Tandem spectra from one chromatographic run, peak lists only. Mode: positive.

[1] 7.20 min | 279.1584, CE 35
<peaks>
204.837=999
148.954=329
261.049=264
232.950=109
166.856=109
251.151=76
204.056=67
201.106=56
243.143=55
</peaks>

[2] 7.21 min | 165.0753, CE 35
<peaks>
147.025=999
128.944=273
68.905=153
137.010=49
</peaks>

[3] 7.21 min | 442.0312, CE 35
<peaks>
425.222=999
190.956=856
343.867=849
407.849=711
367.775=619
281.219=561
406.075=421
379.287=276
401.145=247
313.215=240
424.140=222
305.259=187
306.213=151
</peaks>

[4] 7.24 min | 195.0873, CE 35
<peaks>
138.023=999
177.109=144
88.889=58
133.065=57
</peaks>

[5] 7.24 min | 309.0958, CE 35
<peaks>
126.954=999
291.061=515
146.992=275
164.901=237
268.073=162
273.045=157
263.110=136
243.150=135
267.323=115
98.928=112
116.912=103
226.964=100
237.043=97
232.957=94
209.194=93
203.014=84
197.131=79
191.077=69
292.089=64
261.146=63
251.226=61
295.053=50
264.192=47
280.984=42
213.102=40
</peaks>

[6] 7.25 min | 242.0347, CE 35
<peaks>
224.158=999
201.057=752
223.150=644
195.923=520
170.969=274
182.072=250
214.135=238
225.079=227
218.868=183
206.028=166
194.117=150
221.795=105
127.053=102
88.042=101
163.884=100
170.058=96
195.016=78
227.075=77
187.046=76
96.868=70
80.990=68
139.968=62
204.979=60
197.228=57
220.857=57
183.076=51
152.999=50
212.831=44
161.128=42
</peaks>

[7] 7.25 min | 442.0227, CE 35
<peaks>
400.980=999
396.134=960
342.070=817
176.132=620
345.403=604
418.441=602
315.098=498
267.136=493
257.215=386
397.406=285
425.095=282
382.817=243
395.250=242
368.138=204
300.161=179
</peaks>

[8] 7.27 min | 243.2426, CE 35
<peaks>
225.195=999
198.163=855
201.203=355
201.953=230
196.980=217
215.176=187
169.144=142
141.846=135
206.965=125
182.955=113
219.999=108
163.045=105
165.168=97
186.878=91
149.094=81
152.984=71
226.077=65
226.900=61
170.954=52
151.192=46
143.018=44
131.067=41
159.183=40
</peaks>

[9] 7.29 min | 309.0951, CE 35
<peaks>
126.963=999
290.998=550
231.046=374
165.031=347
147.042=271
243.101=192
273.295=140
212.896=121
175.003=121
202.960=119
116.870=118
263.018=116
254.935=115
145.027=88
96.938=87
245.019=79
233.014=76
249.976=74
226.989=70
198.762=63
237.075=60
221.107=56
295.254=52
171.029=47
181.000=44
</peaks>

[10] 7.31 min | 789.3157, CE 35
<peaks>
756.226=999
758.222=601
704.706=441
734.415=304
</peaks>

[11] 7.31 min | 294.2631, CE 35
<peaks>
250.114=999
277.149=544
249.111=434
253.956=372
164.989=100
253.086=90
277.965=84
172.096=57
217.074=56
285.841=51
151.184=49
267.090=46
225.149=44
259.115=43
</peaks>

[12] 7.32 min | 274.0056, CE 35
<peaks>
256.107=999
228.016=760
232.849=750
257.051=571
245.973=390
161.135=357
149.165=213
232.001=164
177.061=158
144.973=154
229.157=150
92.083=148
245.043=137
200.179=122
187.133=122
215.175=101
217.255=96
163.144=86
206.882=85
98.006=81
123.118=81
121.085=76
175.065=70
195.833=65
193.079=60
209.925=60
149.943=49
173.015=49
231.070=49
</peaks>

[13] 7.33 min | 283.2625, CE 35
<peaks>
265.154=999
236.970=681
247.289=254
241.970=204
109.076=130
255.042=125
177.060=114
135.082=106
132.974=92
123.164=85
94.944=85
267.118=72
163.072=68
149.031=67
125.065=65
195.033=57
137.018=50
213.197=47
266.030=40
</peaks>

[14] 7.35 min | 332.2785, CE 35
<peaks>
313.768=999
286.103=507
290.997=424
269.176=419
210.960=275
315.114=250
287.183=248
288.868=163
323.033=161
242.228=154
150.984=145
305.026=144
290.037=132
308.736=121
296.117=110
254.142=90
240.759=82
220.063=73
304.028=60
316.861=52
165.805=51
99.024=48
</peaks>

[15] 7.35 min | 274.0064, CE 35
<peaks>
230.108=999
256.223=958
232.840=659
256.982=581
259.216=381
213.055=370
162.106=322
171.217=316
246.128=307
152.933=293
215.045=276
177.207=249
211.023=196
229.123=185
118.889=185
150.060=183
227.817=175
193.804=174
148.847=153
135.033=143
139.973=142
237.978=141
92.883=132
196.012=131
227.114=122
162.815=100
143.050=100
209.818=89
180.130=68
</peaks>

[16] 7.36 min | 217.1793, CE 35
<peaks>
202.042=999
198.942=334
173.136=297
189.022=223
170.945=141
154.966=100
172.163=92
111.084=86
129.026=82
126.959=81
175.929=80
200.009=71
175.128=68
157.075=65
94.954=64
159.053=63
203.002=62
139.130=51
143.046=51
161.137=47
146.980=45
174.071=42
181.080=41
</peaks>

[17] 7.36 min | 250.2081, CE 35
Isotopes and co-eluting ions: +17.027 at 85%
<peaks>
208.922=999
174.079=870
232.090=592
173.175=245
118.006=227
204.043=160
232.948=142
162.144=136
190.850=126
124.086=105
241.218=100
190.145=95
234.117=83
207.059=82
165.035=76
226.813=74
222.098=73
170.026=67
214.076=58
176.126=55
159.904=47
</peaks>

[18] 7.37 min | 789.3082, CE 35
<peaks>
367.842=999
742.283=313
771.444=262
717.678=237
</peaks>

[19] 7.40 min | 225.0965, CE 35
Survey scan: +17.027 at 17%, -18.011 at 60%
<peaks>
207.029=999
183.895=603
183.124=241
208.132=209
189.065=169
146.992=140
208.910=139
104.979=122
197.121=118
178.912=77
181.042=67
204.205=59
201.874=51
139.130=47
165.115=46
</peaks>

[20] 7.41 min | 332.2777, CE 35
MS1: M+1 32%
<peaks>
313.872=999
290.984=422
289.824=287
268.956=228
287.047=161
315.087=150
244.283=131
285.916=96
220.075=89
295.806=67
209.154=66
287.997=64
260.850=62
308.669=56
255.935=50
135.050=50
257.040=47
153.080=43
234.991=43
200.186=40
193.118=40
</peaks>

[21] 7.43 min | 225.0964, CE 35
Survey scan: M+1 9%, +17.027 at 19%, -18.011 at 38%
<peaks>
207.024=999
183.897=728
208.081=266
209.094=221
104.857=178
147.106=141
178.852=125
182.776=117
189.062=115
161.083=64
181.045=50
</peaks>

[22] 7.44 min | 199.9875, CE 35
<peaks>
158.850=999
182.037=55
</peaks>

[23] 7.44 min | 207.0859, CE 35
<peaks>
150.976=999
188.968=770
133.047=436
145.071=359
88.950=207
129.001=114
146.879=94
176.175=67
179.077=65
161.012=40
</peaks>

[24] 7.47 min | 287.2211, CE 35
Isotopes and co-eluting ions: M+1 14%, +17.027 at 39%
<peaks>
269.048=999
202.982=978
225.120=581
174.925=280
202.007=270
227.208=231
246.016=221
241.250=212
124.898=196
245.026=190
223.045=165
201.108=142
198.883=128
196.883=118
251.247=84
188.844=75
243.057=64
272.252=60
258.929=55
110.865=54
217.152=51
239.979=48
206.891=47
121.018=46
246.819=45
186.943=44
270.051=41
99.067=41
</peaks>

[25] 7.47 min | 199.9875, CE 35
<peaks>
158.897=999
182.023=46
</peaks>

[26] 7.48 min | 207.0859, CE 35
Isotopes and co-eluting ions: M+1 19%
<peaks>
150.978=999
189.070=677
132.989=479
145.086=324
88.977=216
128.903=133
146.897=103
175.996=59
179.052=53
161.095=44
</peaks>

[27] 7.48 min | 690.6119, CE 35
<peaks>
644.047=999
659.982=750
576.782=403
631.749=378
649.128=298
420.130=194
</peaks>

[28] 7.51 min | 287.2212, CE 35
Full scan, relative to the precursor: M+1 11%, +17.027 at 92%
<peaks>
203.049=999
268.977=552
224.977=434
241.005=225
174.914=215
245.823=137
202.001=136
242.055=124
259.165=105
186.884=102
275.327=99
222.892=85
213.131=81
244.907=80
215.219=71
110.955=64
125.115=50
251.010=50
185.088=48
161.106=46
226.990=43
218.952=41
270.147=40
</peaks>

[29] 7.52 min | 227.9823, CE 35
<peaks>
186.909=999
210.128=69
</peaks>

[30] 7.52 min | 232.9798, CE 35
<peaks>
217.996=999
215.174=955
176.944=278
194.973=152
186.967=147
205.110=131
212.105=68
216.070=66
214.125=65
175.131=61
121.010=61
122.985=54
171.195=53
145.095=52
188.027=50
189.114=45
155.105=45
</peaks>

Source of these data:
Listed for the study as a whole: Petroselinum crispum, blank sample
Instrument: LTQ-FT (Thermo Fisher Scientific)
Sample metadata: treatment: greenhouse grown, 34S labeled; organism: Petroselinum crispum; cultivar: Paramount
Project: LC-MS analysis of parsley
